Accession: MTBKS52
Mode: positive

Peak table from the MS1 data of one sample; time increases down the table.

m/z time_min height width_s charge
635.614 14.41 1.6e1 7 -
440.422 14.41 1.3e1 8 -
552.547 14.42 2.2e1 12 -
490.432 14.42 2.2e1 3 -
444.343 14.42 1.4e1 4 -
616.578 14.42 1.2e1 3 -
101.504 14.42 1.1e1 5 -
498.486 14.43 1.9e1 5 -
646.629 14.43 1.6e1 5 1
443.330 14.43 3.5e1 9 -
399.303 14.43 2.9e1 5 -
538.537 14.43 1.9e1 5 -
576.546 14.43 1.9e1 3 -
466.432 14.44 3.0e1 6 -
568.570 14.44 2.0e1 3 -
558.512 14.44 1.8e1 5 -
440.422 14.45 1.3e1 8 -
256.912 14.46 1.7e1 8 -
703.661 14.46 1.1e1 3 -
183.962 14.46 1.1e1 5 -
554.557 14.47 2.1e1 5 -
534.499 14.47 1.7e1 4 -
636.626 14.47 1.6e1 6 -
658.616 14.48 1.4e1 5 -
605.561 14.48 1.1e1 6 -
468.446 14.49 2.8e1 4 -
284.912 14.49 2.2e1 4 -
590.568 14.49 2.1e1 3 -
185.988 14.49 1.1e1 11 -
112.516 14.49 4.4e1 80 -
165.987 14.49 2.9e1 4 -
638.641 14.49 1.2e1 4 -
101.965 14.49 1.1e1 9 -
562.530 14.50 3.0e1 3 -
506.464 14.50 2.8e1 8 -
518.465 14.51 2.8e1 14 -
467.422 14.51 1.4e1 3 -
223.987 14.52 4.7e1 10 -
618.587 14.52 2.7e1 7 -
313.900 14.53 1.6e1 5 -
481.461 14.53 1.2e1 3 -
494.463 14.54 4.1e1 8 -
552.544 14.54 3.6e1 8 -
110.018 14.54 2.2e1 16 -
550.530 14.54 3.0e1 7 -
592.575 14.54 2.7e1 10 -
534.496 14.54 2.6e1 6 -
478.432 14.54 2.3e1 4 -
588.544 14.54 1.8e1 5 -
470.473 14.54 1.7e1 7 -
565.541 14.54 1.6e1 3 -
664.673 14.54 1.3e1 4 -
581.566 14.54 1.1e1 2 -
186.979 14.55 3.8e1 9 -
245.877 14.55 2.8e1 5 -
624.651 14.55 1.9e1 4 -
549.524 14.55 1.3e1 3 -
448.249 14.55 1.2e1 4 -
618.575 14.56 2.7e1 4 -
628.564 14.57 1.7e1 4 -
270.089 14.57 1.7e1 8 -
495.463 14.57 1.6e1 3 -
456.441 14.57 1.6e1 8 -
117.960 14.57 1.3e1 11 -
520.479 14.58 3.1e1 14 -
480.441 14.58 2.7e1 3 -
504.457 14.58 2.1e1 4 -
672.638 14.58 1.9e1 6 -
522.488 14.59 3.2e1 3 -
620.591 14.59 2.1e1 5 -
144.983 14.59 1.9e1 6 -
502.428 14.59 1.5e1 4 -
115.964 14.60 2.4e1 17 -
624.625 14.60 1.8e1 5 -
574.517 14.60 1.6e1 4 -
647.622 14.60 1.3e1 4 -
466.256 14.60 2.9e1 5 -
554.553 14.60 2.5e1 5 -
512.509 14.60 2.4e1 4 -
595.597 14.60 1.4e1 6 -
572.503 14.60 1.1e1 7 -
313.906 14.61 1.8e1 5 -
650.637 14.61 1.6e1 3 1
144.979 14.61 1.6e1 3 -
492.447 14.62 3.4e1 6 -
548.513 14.62 3.3e1 8 -
538.521 14.62 2.8e1 5 -
284.907 14.62 2.6e1 9 -
616.570 14.62 2.1e1 9 -
453.778 14.62 1.4e1 3 -
567.558 14.62 1.3e1 11 -
561.515 14.62 1.2e1 6 -
576.554 14.63 3.0e1 4 -
518.465 14.63 2.5e1 6 -
456.458 14.63 2.1e1 7 -
550.512 14.64 3.1e1 4 -
480.452 14.64 3.1e1 3 -
588.538 14.64 2.1e1 5 -
602.541 14.64 1.9e1 6 -
241.887 14.64 1.5e1 2 -
647.635 14.64 1.5e1 5 -
531.380 14.64 1.2e1 6 -
526.526 14.65 3.4e1 6 -
478.438 14.65 2.2e1 5 -
591.554 14.65 1.4e1 5 -
178.990 14.65 1.2e1 7 -
658.619 14.65 2.1e1 5 -
649.633 14.65 1.3e1 5 -
496.477 14.66 3.7e1 8 -
592.566 14.66 3.7e1 4 -
564.533 14.66 3.4e1 7 -
100.010 14.66 2.5e1 17 -
608.593 14.66 2.0e1 8 -
603.565 14.66 1.3e1 3 -
508.481 14.67 3.8e1 7 -
311.258 14.67 3.6e1 10 -
536.501 14.67 2.9e1 4 -
618.590 14.67 2.7e1 6 -
678.675 14.67 1.7e1 5 -
595.583 14.67 1.4e1 4 -
487.325 14.67 1.3e1 4 -
499.490 14.67 1.2e1 7 -
528.534 14.67 1.1e1 4 -
142.989 14.68 2.4e1 5 -
413.278 14.68 2.3e1 4 -
610.621 14.68 2.1e1 4 -
355.271 14.68 1.8e1 5 -
661.625 14.68 1.5e1 9 -
158.962 14.68 1.4e1 6 -
637.295 14.69 6.4e1 4 -
606.590 14.69 2.7e1 5 -
579.548 14.69 1.8e1 4 -
586.516 14.69 1.5e1 4 -
566.556 14.70 4.0e1 11 -
186.981 14.70 3.7e1 3 -
560.502 14.70 2.7e1 4 -
620.602 14.70 2.4e1 5 -
525.507 14.70 1.6e1 6 -
480.457 14.71 3.4e1 3 -
468.448 14.71 3.2e1 11 -
399.305 14.71 1.6e1 5 -
284.914 14.71 2.7e1 8 -
478.445 14.71 2.5e1 4 -
646.622 14.71 2.2e1 3 -
497.492 14.71 1.7e1 5 -
519.480 14.71 1.7e1 7 -
158.967 14.71 1.5e1 4 -
688.663 14.71 1.1e1 5 -
532.473 14.72 3.5e1 7 -
580.570 14.72 3.2e1 2 -
562.525 14.72 3.1e1 6 -
478.433 14.72 2.9e1 15 -
245.878 14.72 2.6e1 7 -
456.448 14.72 2.4e1 5 -
144.984 14.72 2.3e1 4 -
443.333 14.72 1.2e1 5 -
311.252 14.73 3.6e1 8 -
506.247 14.73 3.4e1 8 -
466.423 14.73 3.4e1 4 -
662.640 14.73 1.8e1 10 -
483.264 14.73 1.2e1 7 -
644.605 14.74 2.1e1 8 -
442.438 14.74 1.5e1 5 -
101.006 14.74 1.2e1 10 -
186.976 14.75 4.3e1 4 -
470.462 14.75 2.1e1 7 -
521.478 14.75 2.1e1 4 -
642.584 14.75 1.8e1 8 -
586.528 14.75 1.5e1 5 -
522.497 14.76 4.8e1 10 -
538.525 14.76 3.1e1 5 -
454.436 14.76 2.4e1 6 -
567.546 14.76 2.2e1 6 -
137.961 14.76 1.7e1 5 -
535.481 14.76 1.7e1 7 -
141.979 14.76 6.3e1 7 -
536.506 14.76 4.3e1 7 -
526.514 14.76 2.9e1 6 -
511.509 14.76 2.3e1 6 -
487.337 14.76 1.1e1 4 -
508.475 14.77 4.6e1 5 -
524.505 14.77 4.3e1 7 -
165.987 14.77 1.9e1 4 -
271.085 14.77 1.3e1 12 -
101.068 14.78 3.2e1 7 -
144.979 14.78 2.1e1 4 -
142.992 14.78 2.0e1 5 -
509.485 14.78 1.9e1 4 -
677.660 14.78 1.3e1 4 -
555.576 14.78 1.3e1 5 -
632.601 14.79 2.9e1 10 -
656.625 14.79 1.8e1 5 -
658.607 14.79 1.7e1 4 -
642.602 14.79 1.1e1 5 -
548.512 14.80 3.8e1 7 -
580.563 14.80 2.9e1 4 -
516.450 14.80 2.4e1 5 -
493.457 14.80 2.1e1 3 -
628.576 14.80 2.1e1 7 -
496.482 14.81 4.7e1 8 -
506.463 14.81 4.2e1 11 -
604.562 14.81 3.1e1 7 -
610.620 14.81 2.7e1 5 -
270.092 14.81 2.4e1 9 -
490.440 14.81 1.9e1 5 -
674.640 14.81 1.7e1 6 -
563.531 14.81 1.6e1 4 -
561.511 14.81 1.6e1 9 -
479.445 14.81 1.5e1 3 -
542.454 14.81 1.3e1 6 -
716.674 14.81 1.1e1 7 -
522.488 14.81 4.0e1 3 -
186.980 14.81 3.3e1 4 -
466.258 14.81 3.0e1 9 -
652.653 14.81 2.0e1 4 -
551.531 14.81 1.8e1 3 -
692.693 14.81 1.8e1 6 -
540.534 14.82 3.5e1 6 -
588.536 14.82 3.0e1 5 -
574.524 14.82 2.9e1 8 -
649.631 14.82 2.0e1 3 -
637.646 14.82 1.8e1 5 -
527.529 14.82 1.5e1 7 -
341.257 14.82 1.3e1 4 -
471.471 14.82 1.2e1 6 -
243.882 14.83 6.4e1 38 -
634.623 14.83 3.5e1 6 -
618.605 14.83 2.5e1 6 -
664.684 14.83 2.5e1 6 -
549.518 14.83 2.2e1 5 -
716.674 14.83 1.1e1 7 -
482.465 14.84 4.2e1 3 -
507.461 14.84 2.0e1 3 -
608.607 14.85 5.4e1 15 -
644.593 14.85 2.4e1 8 -
586.518 14.85 2.2e1 5 -
241.876 14.85 1.9e1 4 -
539.535 14.85 1.8e1 4 -
286.907 14.85 1.6e1 6 -
369.263 14.85 1.3e1 3 -
564.545 14.86 4.5e1 4 -
496.472 14.86 4.3e1 4 -
245.880 14.86 3.6e1 9 -
532.478 14.86 3.6e1 4 -
100.012 14.86 2.5e1 11 -
575.526 14.86 1.9e1 3 -
650.631 14.87 2.8e1 5 -
558.502 14.87 2.8e1 4 -
629.575 14.87 1.6e1 5 -
454.441 14.87 2.3e1 5 -
572.503 14.87 2.3e1 7 -
456.442 14.87 1.5e1 8 -
158.965 14.87 1.4e1 9 -
607.170 14.87 1.2e1 4 -
682.607 14.87 1.1e1 4 -
619.590 14.88 2.5e1 8 -
464.415 14.88 2.2e1 7 -
616.576 14.88 2.1e1 3 -
633.602 14.88 1.8e1 5 -
137.961 14.88 1.7e1 4 -
645.600 14.88 1.7e1 8 -
548.514 14.89 4.9e1 2 -
282.274 14.89 4.6e1 5 -
576.536 14.89 4.4e1 6 -
524.512 14.89 4.3e1 8 -
662.652 14.89 3.1e1 6 -
466.433 14.89 3.1e1 11 -
544.478 14.89 2.3e1 8 -
270.096 14.89 2.3e1 5 -
558.483 14.89 2.2e1 3 -
607.586 14.89 2.1e1 3 -
621.600 14.89 2.1e1 5 -
659.616 14.89 1.7e1 9 -
663.665 14.89 1.6e1 4 -
597.596 14.89 1.6e1 3 -
486.495 14.89 1.4e1 7 -
605.582 14.89 1.4e1 3 -
154.967 14.89 1.2e1 15 -
101.964 14.89 1.1e1 4 -
582.579 14.90 4.3e1 8 -
594.590 14.90 4.2e1 8 -
592.564 14.90 3.9e1 9 -
311.248 14.90 3.3e1 8 -
593.575 14.90 2.9e1 7 -
142.986 14.90 2.9e1 3 -
483.464 14.90 1.7e1 4 -
657.620 14.90 1.1e1 5 -
465.255 14.91 7.1e1 21 -
552.537 14.91 5.3e1 7 -
618.587 14.91 3.3e1 7 -
602.557 14.91 2.3e1 9 -
584.509 14.91 1.7e1 6 -
526.523 14.92 3.6e1 5 1
636.622 14.92 3.0e1 3 -
646.625 14.92 2.4e1 3 -
579.572 14.92 2.0e1 6 -
678.686 14.92 1.8e1 5 -
498.499 14.92 4.0e1 5 -
484.480 14.92 3.9e1 8 -
539.175 14.92 3.5e1 5 -
535.510 14.92 2.0e1 4 -
146.980 14.92 1.6e1 5 -
469.460 14.92 1.4e1 3 -
528.424 14.92 1.4e1 7 -
182.958 14.93 7.4e1 6 -
138.976 14.93 3.2e1 12 -
596.604 14.93 2.9e1 10 -
686.661 14.93 1.4e1 5 -
556.472 14.93 1.2e1 4 -
536.505 14.94 6.5e1 7 1
540.541 14.94 3.7e1 8 -
518.464 14.94 3.6e1 11 -
541.189 14.94 2.9e1 6 -
662.645 14.94 2.8e1 10 -
589.532 14.94 1.7e1 5 -
690.664 14.94 1.6e1 4 -
186.980 14.95 4.9e1 5 -
634.609 14.95 4.1e1 6 -
527.236 14.95 2.3e1 9 -
556.564 14.95 1.6e1 6 -
592.566 14.96 5.1e1 7 -
564.543 14.96 4.7e1 5 -
644.613 14.96 2.7e1 4 -
567.560 14.96 2.6e1 8 -
241.881 14.96 2.4e1 6 -
466.245 14.96 1.7e1 7 -
689.651 14.96 1.4e1 6 -
698.640 14.96 1.4e1 7 -
696.653 14.96 1.2e1 5 -
479.437 14.96 1.2e1 4 -
594.581 14.98 5.6e1 11 -
496.482 14.98 4.9e1 9 -
568.565 14.98 4.4e1 10 -
498.490 14.98 3.6e1 4 -
572.518 14.98 2.6e1 8 -
440.412 14.98 1.8e1 13 -
482.466 14.98 4.6e1 7 -
634.630 14.98 4.3e1 4 -
535.496 14.98 2.7e1 7 -
587.527 14.98 2.1e1 4 -
481.452 14.98 1.9e1 4 -
708.639 14.98 1.5e1 7 -
685.605 14.98 1.3e1 3 -
518.472 14.99 3.6e1 4 -
616.576 14.99 3.3e1 5 -
138.973 14.99 2.9e1 4 -
591.555 14.99 2.6e1 7 -
541.550 14.99 2.4e1 5 -
472.493 14.99 1.4e1 5 -
438.397 14.99 1.4e1 6 -
178.991 14.99 1.3e1 8 -
494.470 15.00 5.7e1 11 -
551.528 15.00 3.8e1 5 -
664.653 15.00 2.7e1 5 -
609.604 15.00 2.7e1 11 -
574.526 15.01 5.4e1 7 -
568.573 15.01 4.4e1 6 -
497.476 15.01 2.8e1 3 -
605.567 15.01 2.2e1 4 -
469.446 15.01 1.8e1 4 -
508.273 15.02 1.7e1 5 -
663.463 15.02 1.1e1 4 -
223.983 15.03 6.0e1 3 -
506.469 15.03 5.2e1 15 -
596.591 15.03 4.8e1 7 -
484.475 15.03 3.0e1 3 -
470.459 15.03 2.2e1 5 -
642.605 15.03 2.1e1 5 -
117.957 15.03 1.9e1 4 -
645.614 15.03 1.6e1 4 -
158.959 15.03 1.5e1 5 -
510.491 15.03 6.8e1 13 -
284.906 15.03 3.4e1 5 -
660.640 15.03 2.8e1 6 -
156.989 15.03 2.4e1 6 -
672.646 15.03 2.0e1 7 -
137.965 15.03 1.9e1 5 -
113.964 15.03 1.5e1 6 -
730.722 15.03 1.1e1 5 -
554.549 15.04 5.2e1 5 -
284.911 15.04 3.5e1 8 -
688.660 15.04 2.4e1 7 -
554.418 15.04 2.1e1 3 -
623.614 15.04 2.0e1 7 -
512.512 15.05 5.0e1 11 -
602.549 15.05 3.8e1 4 -
646.614 15.05 3.5e1 13 -
547.492 15.05 2.8e1 8 -
110.015 15.05 2.8e1 16 -
635.617 15.05 2.1e1 10 -
659.626 15.05 1.9e1 3 -
481.445 15.05 1.4e1 5 -
590.562 15.06 5.6e1 14 -
638.641 15.06 3.9e1 11 -
650.643 15.06 3.5e1 8 1
448.247 15.06 2.0e1 5 -
587.522 15.06 1.5e1 3 -
101.962 15.06 1.5e1 9 -
682.614 15.06 1.1e1 4 -
582.587 15.07 4.9e1 5 -
